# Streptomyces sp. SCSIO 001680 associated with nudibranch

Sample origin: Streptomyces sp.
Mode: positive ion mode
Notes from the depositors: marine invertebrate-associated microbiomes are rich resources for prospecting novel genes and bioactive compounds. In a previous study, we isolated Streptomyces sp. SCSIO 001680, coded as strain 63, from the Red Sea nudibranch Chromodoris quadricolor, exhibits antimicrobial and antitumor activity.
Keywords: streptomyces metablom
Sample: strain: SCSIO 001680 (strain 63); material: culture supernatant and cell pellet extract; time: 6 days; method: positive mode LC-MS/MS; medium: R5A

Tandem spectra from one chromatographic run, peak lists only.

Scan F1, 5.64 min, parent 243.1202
<peaks>
103.1335: 4
145.1363: 12
170.1225: 14
172.1375: 52
198.1094: 53
216.1153: 10
243.1201: 100
</peaks>

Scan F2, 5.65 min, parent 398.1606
<peaks>
134.1098: 5
182.0973: 100
248.1290: 42
266.1349: 84
398.1606: 83
</peaks>

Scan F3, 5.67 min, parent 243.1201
<peaks>
103.1343: 5
145.1361: 14
172.1374: 49
198.1096: 54
243.1204: 100
</peaks>

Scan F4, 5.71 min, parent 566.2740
<peaks>
136.1393: 90
144.1412: 91
161.1613: 9
178.1350: 92
206.1226: 11
257.2064: 9
300.2045: 45
303.1677: 7
320.1797: 6
362.1974: 7
522.2859: 90
566.2729: 100
</peaks>

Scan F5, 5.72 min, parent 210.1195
<peaks>
123.0804: 5
182.1316: 100
210.1199: 60
</peaks>

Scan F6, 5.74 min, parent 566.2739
<peaks>
136.1392: 76
144.1411: 77
161.1618: 7
178.1348: 78
206.1220: 13
257.2056: 7
258.1905: 8
300.2046: 40
303.1668: 6
320.1812: 5
362.1964: 5
522.2853: 85
566.2734: 100
</peaks>

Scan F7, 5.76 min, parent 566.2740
<peaks>
136.1394: 66
137.1423: 6
140.1439: 6
144.1414: 67
145.1442: 6
157.1641: 6
161.1619: 5
178.1352: 69
179.1381: 7
206.1223: 11
257.2064: 7
258.1902: 8
300.2051: 40
303.1681: 6
320.1816: 5
362.1975: 5
522.2866: 91
566.2745: 100
</peaks>

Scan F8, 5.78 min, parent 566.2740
<peaks>
136.1394: 89
144.1413: 87
157.1644: 8
178.1351: 85
206.1219: 11
258.1908: 10
300.2051: 45
303.1689: 6
320.1808: 6
362.1962: 5
522.2863: 84
566.2743: 100
</peaks>

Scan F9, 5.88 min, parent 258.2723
<peaks>
67.1564: 2
81.1624: 6
83.1766: 2
86.1497: 1
95.1692: 7
109.1769: 3
124.1804: 2
222.2589: 12
240.2652: 8
258.2719: 100
</peaks>

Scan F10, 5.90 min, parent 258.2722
<peaks>
222.2585: 12
240.2655: 7
242.2438: 5
258.2723: 100
</peaks>

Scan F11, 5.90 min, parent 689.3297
<peaks>
389.2087: 24
417.2020: 100
445.1955: 19
530.2811: 10
558.2714: 60
689.3252: 9
</peaks>

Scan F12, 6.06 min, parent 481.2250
<peaks>
121.0989: 20
138.1185: 8
158.1478: 11
175.1686: 42
188.1163: 17
215.1212: 4
235.1427: 5
277.1566: 5
295.1631: 21
344.1906: 8
481.2247: 100
</peaks>

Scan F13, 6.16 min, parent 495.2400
<peaks>
126.1708: 32
138.1176: 13
189.1802: 79
232.0974: 5
309.1780: 29
495.2406: 100
</peaks>

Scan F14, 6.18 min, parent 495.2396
<peaks>
126.1705: 28
129.1690: 9
138.1180: 17
189.1806: 68
229.1311: 4
291.1696: 4
309.1776: 31
495.2397: 100
</peaks>

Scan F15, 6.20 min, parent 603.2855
<peaks>
152.1390: 7
179.1410: 5
201.1646: 13
207.1297: 6
543.2663: 13
585.2738: 8
594.2781: 8
601.3561: 11
603.2835: 100
</peaks>

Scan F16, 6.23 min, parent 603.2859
<peaks>
110.1472: 32
152.1388: 7
201.1662: 19
401.2505: 5
543.2653: 14
585.2730: 7
594.2809: 8
601.3580: 9
603.2849: 100
</peaks>

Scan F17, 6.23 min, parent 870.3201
<peaks>
110.1467: 17
156.1328: 42
186.1693: 5
225.1352: 4
259.1171: 7
282.1159: 25
290.1368: 39
318.1287: 27
353.1427: 19
370.1672: 5
870.3156: 100
</peaks>

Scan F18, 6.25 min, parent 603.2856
<peaks>
110.1470: 26
179.1413: 6
201.1660: 24
207.1293: 3
401.2489: 4
543.2662: 16
594.2820: 7
601.3538: 11
603.2833: 100
</peaks>

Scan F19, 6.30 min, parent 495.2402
<peaks>
126.1704: 33
144.1731: 14
189.1802: 62
229.1326: 6
309.1769: 21
375.2251: 14
495.2395: 100
</peaks>

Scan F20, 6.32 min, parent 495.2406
<peaks>
126.1708: 28
129.1689: 8
138.1180: 14
188.1164: 20
189.1802: 70
229.1334: 6
291.1704: 4
309.1770: 21
495.2396: 100
</peaks>

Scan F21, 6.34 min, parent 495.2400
<peaks>
121.0988: 14
126.1703: 31
129.1689: 9
130.1521: 4
138.1177: 15
144.1729: 11
172.1585: 12
188.1161: 16
189.1799: 69
229.1328: 6
291.1689: 4
309.1768: 24
375.2264: 12
495.2393: 100
</peaks>

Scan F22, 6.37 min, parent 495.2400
<peaks>
121.0983: 12
126.1702: 28
129.1686: 8
138.1176: 14
144.1734: 10
159.1465: 7
172.1583: 9
188.1158: 14
189.1798: 66
229.1324: 5
246.1557: 3
291.1683: 4
309.1771: 25
358.2021: 3
375.2271: 12
495.2386: 100
</peaks>

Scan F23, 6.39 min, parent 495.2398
<peaks>
121.0986: 19
126.1702: 39
129.1684: 10
138.1177: 19
188.1164: 17
189.1799: 75
229.1325: 6
291.1689: 5
309.1763: 29
341.1797: 3
375.2272: 12
495.2383: 100
</peaks>

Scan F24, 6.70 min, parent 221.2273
<peaks>
119.1566: 25
125.1648: 4
133.1656: 20
135.1808: 7
147.1763: 17
149.1910: 7
161.1871: 9
163.2017: 16
177.2123: 6
203.2210: 46
221.2271: 100
</peaks>

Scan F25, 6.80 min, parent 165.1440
<peaks>
67.1575: 5
79.1486: 14
107.1265: 83
109.1772: 26
137.1596: 24
165.1439: 100
</peaks>

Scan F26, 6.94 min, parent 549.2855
<peaks>
105.1117: 16
127.1539: 9
138.1175: 7
188.1159: 31
230.1642: 13
243.2137: 23
258.1518: 5
293.1839: 18
295.1642: 16
361.2381: 19
363.2163: 15
547.3053: 43
549.2831: 100
</peaks>

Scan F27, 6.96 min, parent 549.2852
<peaks>
105.1112: 6
121.0981: 12
127.1533: 4
138.1186: 8
146.1202: 3
188.1161: 30
205.1388: 6
230.1655: 4
243.2137: 27
260.1340: 4
293.1833: 9
295.1637: 19
344.1886: 12
363.2167: 19
547.3045: 15
549.2836: 100
</peaks>

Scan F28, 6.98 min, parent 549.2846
<peaks>
121.0988: 11
138.1173: 7
159.1467: 7
175.1681: 20
188.1165: 22
205.1387: 5
235.1412: 8
243.2142: 23
260.1331: 4
295.1639: 17
302.1721: 3
344.1891: 12
361.2124: 7
363.2178: 18
429.2701: 7
547.3047: 2
549.2831: 100
</peaks>

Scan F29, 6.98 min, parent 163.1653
<peaks>
77.1338: 5
107.1261: 100
135.1440: 28
163.1646: 26
</peaks>

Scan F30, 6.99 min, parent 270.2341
<peaks>
81.1623: 5
95.1693: 7
198.2277: 40
224.2364: 11
270.2335: 100
</peaks>

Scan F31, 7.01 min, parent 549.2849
<peaks>
121.0985: 11
138.1175: 7
159.1469: 6
175.1687: 19
188.1162: 20
205.1379: 5
215.1197: 3
232.1426: 3
235.1416: 9
243.2141: 24
260.1324: 4
295.1632: 16
302.1726: 4
344.1890: 13
361.2135: 7
363.2171: 17
429.2697: 8
549.2836: 100
</peaks>

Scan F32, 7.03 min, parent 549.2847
<peaks>
121.0986: 11
138.1178: 8
158.1477: 7
175.1682: 20
188.1163: 20
205.1379: 6
235.1423: 9
243.2133: 24
260.1322: 4
295.1637: 15
302.1724: 4
344.1886: 12
361.2140: 7
363.2174: 17
429.2692: 7
549.2831: 100
</peaks>

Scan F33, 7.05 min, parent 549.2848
<peaks>
188.1166: 29
215.1189: 5
243.2139: 29
295.1639: 17
344.1902: 16
363.2166: 17
549.2842: 100
</peaks>

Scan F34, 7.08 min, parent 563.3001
<peaks>
126.1706: 20
129.1690: 27
138.1178: 15
156.1379: 8
188.1163: 20
189.1801: 31
196.1547: 6
246.1560: 7
257.2266: 36
274.1454: 4
309.1767: 21
341.1778: 5
377.2314: 23
443.2827: 8
563.2980: 100
</peaks>

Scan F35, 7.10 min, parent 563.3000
<peaks>
126.1702: 17
129.1689: 22
138.1178: 13
159.1470: 7
188.1165: 16
189.1799: 26
205.1381: 5
229.1326: 5
257.2269: 29
274.1445: 6
292.1538: 4
309.1775: 20
341.1793: 6
358.2022: 4
375.2286: 8
377.2322: 22
443.2859: 9
563.2991: 100
</peaks>

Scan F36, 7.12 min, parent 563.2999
<peaks>
126.1706: 18
129.1692: 24
138.1183: 13
156.1377: 8
189.1807: 28
210.1692: 5
246.1559: 6
257.2281: 33
274.1459: 6
309.1782: 19
341.1795: 5
375.2292: 10
377.2333: 22
443.2849: 10
544.3444: 5
563.2999: 100
</peaks>

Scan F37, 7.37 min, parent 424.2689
<peaks>
118.1572: 5
210.1429: 7
242.1504: 23
316.2098: 27
424.2679: 100
</peaks>

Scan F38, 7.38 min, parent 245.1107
<peaks>
129.1357: 5
212.1462: 23
245.1105: 100
</peaks>

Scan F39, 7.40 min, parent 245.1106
<peaks>
129.1370: 3
212.1464: 23
245.1101: 100
</peaks>

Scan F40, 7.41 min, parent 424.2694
<peaks>
118.1573: 5
210.1421: 7
242.1509: 21
284.1893: 17
316.2109: 28
424.2674: 100
</peaks>

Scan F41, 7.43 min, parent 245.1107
<peaks>
129.1363: 3
212.1462: 18
245.1106: 100
</peaks>

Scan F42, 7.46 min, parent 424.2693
<peaks>
118.1579: 4
210.1420: 5
242.1504: 23
284.1902: 10
316.2103: 31
424.2685: 100
</peaks>

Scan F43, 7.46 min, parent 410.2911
<peaks>
110.1357: 43
221.1450: 5
291.2105: 26
319.1996: 9
333.2515: 46
361.2431: 50
393.2661: 100
</peaks>

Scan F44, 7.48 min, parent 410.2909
<peaks>
110.1355: 42
195.1351: 8
209.1472: 5
235.1564: 5
291.2099: 23
319.2007: 11
326.2321: 6
333.2507: 48
334.2537: 11
361.2423: 48
393.2654: 100
</peaks>

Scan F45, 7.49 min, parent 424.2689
<peaks>
118.1579: 5
179.1293: 4
242.1503: 18
256.1999: 7
284.1895: 13
316.2104: 25
392.2455: 9
424.2682: 100
</peaks>

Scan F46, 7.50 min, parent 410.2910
<peaks>
110.1355: 40
195.1357: 8
209.1471: 4
235.1568: 4
291.2094: 25
319.1996: 10
326.2308: 8
333.2502: 46
334.2531: 12
361.2422: 55
393.2649: 100
</peaks>

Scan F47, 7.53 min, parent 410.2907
<peaks>
110.1358: 55
195.1361: 10
235.1579: 5
291.2099: 28
319.1999: 15
333.2513: 47
334.2538: 12
361.2429: 55
393.2655: 100
</peaks>

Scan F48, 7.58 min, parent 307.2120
<peaks>
109.1408: 36
117.1419: 23
119.1565: 40
121.1349: 19
131.1511: 30
133.1294: 15
135.1075: 45
145.1610: 25
147.1401: 14
159.1716: 16
201.2058: 29
207.1412: 20
229.1941: 30
247.2009: 25
257.1830: 58
275.1909: 100
289.2031: 23
307.2113: 28
</peaks>

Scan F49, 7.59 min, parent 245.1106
<peaks>
129.1365: 13
156.1367: 20
170.1474: 8
184.1594: 42
185.1627: 6
212.1466: 100
</peaks>

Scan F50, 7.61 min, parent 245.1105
<peaks>
129.1361: 3
156.1359: 5
212.1466: 23
245.1106: 100
</peaks>

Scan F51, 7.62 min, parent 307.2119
<peaks>
109.1409: 48
119.1562: 16
121.1349: 21
131.1512: 11
135.1079: 64
136.1116: 7
145.1606: 8
149.1182: 8
153.1116: 7
175.1977: 7
179.1194: 8
201.2058: 9
229.1938: 13
247.2008: 38
257.1838: 21
273.1766: 9
275.1912: 100
307.2118: 40
</peaks>

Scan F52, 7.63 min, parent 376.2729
<peaks>
125.1392: 3
209.1689: 17
218.1664: 9
275.2017: 10
292.2254: 16
302.2087: 14
376.2732: 100
</peaks>

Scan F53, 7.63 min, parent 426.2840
<peaks>
120.1513: 4
146.1196: 4
174.1408: 4
188.1887: 12
198.1708: 5
210.1411: 3
226.1589: 8
230.2256: 25
244.1652: 25
246.2169: 18
256.1992: 3
286.2048: 17
318.2271: 26
376.2524: 9
394.2599: 14
408.2756: 15
426.2840: 100
</peaks>

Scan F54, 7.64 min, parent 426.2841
<peaks>
106.1428: 3
120.1514: 4
146.1193: 4
174.1407: 5
188.1889: 11
206.1941: 4
226.1578: 7
230.2250: 24
244.1652: 22
246.2173: 16
256.1997: 3
286.2050: 16
300.2182: 6
318.2267: 28
376.2524: 9
394.2608: 13
408.2751: 15
426.2837: 100
</peaks>

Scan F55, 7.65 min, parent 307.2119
<peaks>
109.1407: 55
121.1348: 27
131.1518: 13
135.1080: 71
136.1103: 7
145.1609: 8
149.1183: 7
151.1333: 5
159.1716: 6
179.1182: 9
201.2054: 7
229.1939: 11
247.2010: 37
257.1840: 19
273.1755: 14
275.1913: 100
291.2199: 14
307.2117: 37
</peaks>

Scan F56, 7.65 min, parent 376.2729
<peaks>
126.1230: 2
209.1685: 15
218.1666: 8
275.2017: 9
292.2257: 16
302.2086: 14
376.2726: 100
</peaks>

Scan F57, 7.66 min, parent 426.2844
<peaks>
120.1514: 4
146.1202: 4
174.1409: 4
188.1890: 11
198.1704: 4
210.1421: 3
226.1591: 7
230.2252: 25
244.1648: 22
246.2173: 15
256.1986: 3
286.2046: 15
300.2186: 6
318.2262: 28
376.2511: 9
394.2600: 12
408.2745: 17
426.2834: 100
</peaks>

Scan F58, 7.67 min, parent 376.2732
<peaks>
125.1392: 3
209.1686: 16
218.1665: 8
275.2018: 8
292.2258: 16
302.2084: 14
376.2724: 100
</peaks>

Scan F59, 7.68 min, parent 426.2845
<peaks>
120.1516: 5
146.1198: 4
174.1411: 6
188.1890: 13
198.1710: 4
206.1947: 4
226.1582: 8
228.2098: 4
230.2250: 29
244.1652: 26
246.2167: 18
286.2047: 19
300.2178: 7
318.2262: 33
376.2514: 11
394.2602: 12
408.2740: 16
426.2833: 100
</peaks>

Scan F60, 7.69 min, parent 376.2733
<peaks>
126.1224: 3
209.1682: 16
218.1659: 7
275.2014: 8
292.2256: 17
302.2079: 12
376.2723: 100
</peaks>

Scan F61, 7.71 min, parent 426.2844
<peaks>
120.1513: 4
146.1197: 5
174.1417: 5
188.1886: 11
198.1703: 4
206.1943: 4
226.1584: 8
228.2101: 4
230.2254: 26
244.1652: 25
246.2165: 16
286.2044: 19
300.2180: 5
318.2261: 31
376.2519: 10
394.2601: 12
408.2746: 16
426.2835: 100
</peaks>

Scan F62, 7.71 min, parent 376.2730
<peaks>
125.1394: 3
209.1683: 14
218.1663: 6
275.2018: 9
292.2253: 17
302.2088: 14
376.2721: 100
</peaks>

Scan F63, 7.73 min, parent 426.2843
<peaks>
120.1515: 3
146.1204: 3
174.1415: 5
188.1891: 10
198.1708: 4
210.1415: 4
226.1581: 6
228.2104: 4
230.2253: 24
244.1649: 20
246.2169: 14
286.2055: 17
300.2180: 5
318.2260: 27
376.2515: 9
394.2612: 11
408.2742: 17
426.2830: 100
</peaks>

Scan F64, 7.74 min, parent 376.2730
<peaks>
125.1391: 3
209.1683: 14
218.1663: 7
275.2013: 8
292.2255: 15
302.2080: 13
376.2723: 100
</peaks>

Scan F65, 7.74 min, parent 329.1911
<peaks>
238.1434: 4
327.1753: 26
329.1902: 100
</peaks>

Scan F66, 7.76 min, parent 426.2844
<peaks>
120.1513: 4
146.1197: 3
174.1408: 5
188.1887: 11
198.1703: 5
210.1429: 4
226.1586: 7
228.2105: 4
230.2254: 26
244.1656: 22
246.2165: 16
286.2051: 17
300.2179: 6
318.2263: 28
376.2516: 9
394.2605: 11
408.2750: 17
426.2840: 100
</peaks>

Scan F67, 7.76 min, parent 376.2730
<peaks>
126.1227: 3
209.1689: 14
218.1669: 7
275.2019: 8
292.2257: 15
302.2082: 12
376.2723: 100
</peaks>

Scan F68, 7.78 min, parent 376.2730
<peaks>
125.1393: 2
209.1687: 12
218.1666: 7
275.2018: 8
292.2254: 15
302.2084: 12
376.2724: 100
</peaks>

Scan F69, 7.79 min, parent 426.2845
<peaks>
120.1520: 4
146.1197: 5
147.1162: 3
174.1411: 6
188.1885: 13
198.1704: 4
210.1424: 4
226.1591: 8
230.2253: 26
244.1656: 24
246.2173: 16
286.2049: 16
300.2181: 7
318.2269: 31
376.2517: 10
394.2604: 17
408.2753: 17
426.2840: 100
</peaks>

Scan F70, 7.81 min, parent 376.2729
<peaks>
125.1392: 3
209.1682: 13
218.1663: 6
275.2013: 8
292.2253: 15
302.2079: 11
376.2720: 100
</peaks>

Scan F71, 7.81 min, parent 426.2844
<peaks>
120.1522: 4
146.1193: 4
174.1403: 7
188.1886: 13
226.1585: 8
230.2249: 27
244.1649: 26
246.2165: 16
258.2145: 4
286.2046: 15
318.2267: 25
352.2174: 8
376.2524: 10
394.2605: 36
408.2738: 17
426.2833: 100
</peaks>

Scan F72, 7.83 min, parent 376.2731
<peaks>
125.1389: 3
191.1622: 1
209.1680: 13
218.1661: 6
275.2013: 7
292.2250: 15
302.2081: 12
376.2722: 100
</peaks>

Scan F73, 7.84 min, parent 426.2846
<peaks>
120.1518: 5
174.1409: 4
188.1893: 13
230.2248: 25
244.1641: 21
246.2166: 17
286.2044: 21
318.2266: 26
319.2303: 5
376.2501: 11
394.2605: 28
408.2737: 16
426.2838: 100
</peaks>

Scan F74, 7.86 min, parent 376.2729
<peaks>
126.1229: 2
191.1623: 1
209.1685: 13
218.1669: 6
275.2019: 7
292.2258: 14
302.2086: 12
376.2724: 100
</peaks>
